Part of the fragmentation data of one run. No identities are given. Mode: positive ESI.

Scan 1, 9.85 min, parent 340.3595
strong (>30%): 340.3585
medium (5-30%): 85.1003 102.0945 109.0990 116.1074 135.1156 162.0211 181.0634 210.9900 227.0810 260.8794 261.0974 297.1685 299.3569

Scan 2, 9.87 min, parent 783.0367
strong (>30%): 184.0738
medium (5-30%): 115.0738 117.0935 175.1337 203.1320 233.1758 291.2173 417.2495 475.2869 533.3361 591.3706 649.4238 707.4572 765.4802

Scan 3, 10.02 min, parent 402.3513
strong (>30%): 137.0598 138.0673 177.0899
medium (5-30%): 136.0501 139.0676 149.0924 150.0707 151.0695 163.0863 164.0806 178.0934 250.1963 352.6790 359.3239

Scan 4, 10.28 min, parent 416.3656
strong (>30%): 151.0752
medium (5-30%): 123.0804 150.0684 152.0803 177.0911 191.1064 416.3656
weak (<5%): 122.0724 163.0751 164.0836 165.0878 192.1076 205.1223

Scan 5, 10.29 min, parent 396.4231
strong (>30%): 396.4201
medium (5-30%): 95.0868 109.1003 144.1377 394.3518
weak (<5%): 134.1008 135.1180 145.1413 151.1497 201.2005 272.9309 327.3452 331.8761 379.2815

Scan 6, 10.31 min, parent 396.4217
strong (>30%): 396.4224
medium (5-30%): 144.1428 168.1507 177.1623 262.1892 284.2913 340.3588 394.3454

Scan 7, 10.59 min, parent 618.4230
strong (>30%): 227.2026 540.0068 558.0077
medium (5-30%): 247.2054 269.9466 291.2277 314.1566 329.9784 333.9480 393.9716 413.9789 455.9795 475.9940 477.9904

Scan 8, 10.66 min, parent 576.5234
strong (>30%): 227.2032
medium (5-30%): 177.1126 228.2070 247.2030 351.2053
weak (<5%): 195.1208 205.1046 265.2479 281.2958 292.2419 324.1329 327.0985 514.0008

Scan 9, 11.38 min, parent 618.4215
strong (>30%): 101.0571 123.1140 177.1140 231.0198 285.2427 291.2398 369.1513 369.1968 413.1966 415.9892 477.9939 493.9969 540.0172 558.0131

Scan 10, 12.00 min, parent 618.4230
strong (>30%): 247.2020 309.2809 310.3323 477.9781 540.0042
medium (5-30%): 133.0814 214.1793 415.9756 558.0408 618.4280

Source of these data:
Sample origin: Homo sapiens
Instrument: maXis
Study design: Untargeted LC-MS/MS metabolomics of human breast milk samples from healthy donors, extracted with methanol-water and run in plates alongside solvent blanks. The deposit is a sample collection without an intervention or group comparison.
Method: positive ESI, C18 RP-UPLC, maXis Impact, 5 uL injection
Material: breast milk
Extract: methanol-water (4:1)
Clinical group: healthy
MassIVE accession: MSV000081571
